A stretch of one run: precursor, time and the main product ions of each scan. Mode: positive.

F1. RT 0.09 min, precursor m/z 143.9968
strong (>30%): 84.9598 120.0235 122.0192
medium (5-30%): 97.0076 102.9483 102.9703 121.9660
weak (<5%): 78.9972 120.9809

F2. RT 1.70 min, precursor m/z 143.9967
strong (>30%): 84.9597 120.0235 122.0191
medium (5-30%): 97.0075 102.9701 121.9660
weak (<5%): 78.9971 102.0130 103.9553 120.9808

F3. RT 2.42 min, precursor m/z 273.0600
strong (>30%): 202.0608 273.0610
medium (5-30%): 93.0528 204.9340 221.2084 246.0515

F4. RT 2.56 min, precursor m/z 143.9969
strong (>30%): 84.9598 120.0235 121.9661 122.0191
medium (5-30%): 62.9295 97.0076 102.0133 102.9702 103.9557
weak (<5%): 120.9810

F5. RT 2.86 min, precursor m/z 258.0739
strong (>30%): 140.0683 258.0737
medium (5-30%): 186.1028 242.7240
weak (<5%): 203.2294

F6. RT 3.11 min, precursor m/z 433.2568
strong (>30%): 415.2469 433.2583
medium (5-30%): 70.0655 86.0965
weak (<5%): 80.9972

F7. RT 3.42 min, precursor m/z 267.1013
strong (>30%): 225.0908 249.0908 267.0999
medium (5-30%): 107.0495 155.1796 156.0767 179.0854 221.0968 249.1476 255.1297

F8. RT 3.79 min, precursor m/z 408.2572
strong (>30%): 408.2566
medium (5-30%): 128.0525
weak (<5%): 109.8654 146.0852

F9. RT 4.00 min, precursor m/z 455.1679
strong (>30%): 64.9778 142.9387
medium (5-30%): 62.9821 157.1021 217.0810 281.2280 335.2176 355.1858 413.2275 455.1690

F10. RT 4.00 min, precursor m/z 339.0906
strong (>30%): 90.9766 271.1027
medium (5-30%): 64.9778 87.9771 293.0854 311.0936
weak (<5%): 145.8762 272.1058 300.1114 316.0183

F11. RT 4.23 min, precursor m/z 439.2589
strong (>30%): 232.1220 250.1325 275.1276 371.2581
medium (5-30%): 214.1114 257.1175 293.1388 353.2479 372.2609 389.2683

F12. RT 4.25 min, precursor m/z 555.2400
strong (>30%): 105.0036 187.0180 286.0996 311.0946
medium (5-30%): 62.9820 87.9769 102.9744 127.9695 289.1133 329.1067

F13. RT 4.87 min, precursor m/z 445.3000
strong (>30%): 445.3033
medium (5-30%): 75.0265 202.0841
weak (<5%): 92.0534 94.0526 115.1211 153.1001 203.0880 315.1683 316.1722

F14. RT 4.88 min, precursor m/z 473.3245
strong (>30%): 409.2247 427.2368 473.3229
medium (5-30%): 149.0959 173.1333 185.1323 193.1597 228.8691 247.1678 428.2419

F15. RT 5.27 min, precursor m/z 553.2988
strong (>30%): 202.0836
medium (5-30%): 148.0728 327.1669
weak (<5%): 129.9760 184.0733 203.0872 497.8315 537.3537

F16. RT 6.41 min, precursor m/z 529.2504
strong (>30%): 198.9741 437.2032
medium (5-30%): 151.0572 153.1298 358.0226 380.3092 529.2486
weak (<5%): 63.9981

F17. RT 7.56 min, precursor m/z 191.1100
strong (>30%): 191.1065
medium (5-30%): 135.0803 145.1010 149.0234 149.0820 163.1113
weak (<5%): 81.9119 101.1322 107.0601 149.9581

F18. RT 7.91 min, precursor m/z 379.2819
strong (>30%): 379.2832
medium (5-30%): 86.0751 146.9091 315.1599

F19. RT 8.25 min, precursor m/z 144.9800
strong (>30%): 121.9661
medium (5-30%): 62.9294 103.9556
weak (<5%): 144.9821

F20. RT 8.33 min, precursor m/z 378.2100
strong (>30%): 335.1667 337.1823 355.1928
medium (5-30%): 333.1510 338.1839 356.1978
weak (<5%): 72.9375 334.0968 336.1704 378.2091

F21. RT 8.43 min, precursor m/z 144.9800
strong (>30%): 121.9661
medium (5-30%): 62.9295 103.9556
weak (<5%): 144.9822

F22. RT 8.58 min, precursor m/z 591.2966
strong (>30%): 591.2986
medium (5-30%): 169.9806 292.1459 293.6831 293.8216 445.2357 563.2687
weak (<5%): 53.9940 67.9595 78.8832

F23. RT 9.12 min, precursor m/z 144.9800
strong (>30%): 121.9662
medium (5-30%): 62.9295 103.9556
weak (<5%): 144.9824

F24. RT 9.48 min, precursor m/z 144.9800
strong (>30%): 121.9662
medium (5-30%): 62.9295 103.9556
weak (<5%): 144.9823

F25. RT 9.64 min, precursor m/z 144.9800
strong (>30%): 121.9662
medium (5-30%): 62.9295 103.9556 144.9821
weak (<5%): 120.9646

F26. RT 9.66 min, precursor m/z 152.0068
strong (>30%): 88.0044 97.0097
medium (5-30%): 56.0646 68.0496 69.9040 84.8830 89.0018 100.0139 115.9639 135.0550

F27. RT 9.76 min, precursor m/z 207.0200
strong (>30%): 115.9641
medium (5-30%): 133.9745 165.9913 184.0013
weak (<5%): 116.9717 156.9906

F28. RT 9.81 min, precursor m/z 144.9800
strong (>30%): 121.9662
medium (5-30%): 62.9295 103.9556
weak (<5%): 144.9824

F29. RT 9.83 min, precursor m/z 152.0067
strong (>30%): 88.0043 97.0097 115.9642
medium (5-30%): 89.0021 98.0073 100.0140 111.0208 124.0766 133.9747

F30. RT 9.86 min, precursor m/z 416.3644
strong (>30%): 151.0754 191.1067 416.3646
medium (5-30%): 150.0676 152.0815 177.0915 205.1223
weak (<5%): 163.0758 164.0833 165.0904

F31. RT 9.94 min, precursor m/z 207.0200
strong (>30%): 115.9641 133.9746
medium (5-30%): 165.9909 184.0014
weak (<5%): 116.9723 156.9904

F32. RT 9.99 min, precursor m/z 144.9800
strong (>30%): 121.9661
medium (5-30%): 62.9294 103.9557
weak (<5%): 144.9821

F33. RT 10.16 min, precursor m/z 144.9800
strong (>30%): 121.9662
medium (5-30%): 62.9295 103.9556 144.9823

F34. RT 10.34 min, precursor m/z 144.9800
strong (>30%): 121.9662
medium (5-30%): 62.9295 103.9556
weak (<5%): 144.9826

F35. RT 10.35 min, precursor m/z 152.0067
strong (>30%): 88.0043 97.0096
medium (5-30%): 68.0498 89.0019 100.0140 103.9288 111.0202 115.9643 133.9749
weak (<5%): 51.9963

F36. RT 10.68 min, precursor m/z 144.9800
strong (>30%): 121.9662
medium (5-30%): 62.9295 103.9556
weak (<5%): 144.9824

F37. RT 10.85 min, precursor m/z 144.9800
strong (>30%): 121.9661
medium (5-30%): 62.9294 103.9556 144.9823

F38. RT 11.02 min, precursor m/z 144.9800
strong (>30%): 121.9661
medium (5-30%): 62.9294 103.9555
weak (<5%): 144.9820

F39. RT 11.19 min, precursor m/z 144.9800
strong (>30%): 121.9661
medium (5-30%): 62.9294 103.9554
weak (<5%): 144.9825

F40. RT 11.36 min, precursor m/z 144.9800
strong (>30%): 121.9661
medium (5-30%): 62.9295 103.9556
weak (<5%): 144.9819

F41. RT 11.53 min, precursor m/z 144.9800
strong (>30%): 121.9661
medium (5-30%): 62.9294 103.9555
weak (<5%): 144.9823

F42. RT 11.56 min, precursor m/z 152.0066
strong (>30%): 88.0044 97.0094
medium (5-30%): 63.0126 63.0420 63.9523 81.9153 89.0019 90.8755 95.0497 140.8318

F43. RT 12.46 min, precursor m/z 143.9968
strong (>30%): 84.9598 120.0236 121.9661 122.0192
medium (5-30%): 97.0076 102.9702 103.9556 120.9806
weak (<5%): 62.9294 126.9554

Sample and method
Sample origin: Rattus norvegicus
Instrument: Q Exactive
Extract: 50% MeOH
Material: cecum
Setting: site NY
Method: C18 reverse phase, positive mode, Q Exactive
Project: CMI - SEED - Cecum Metabolomics
Tags: rat, cecum, SEED, CMI
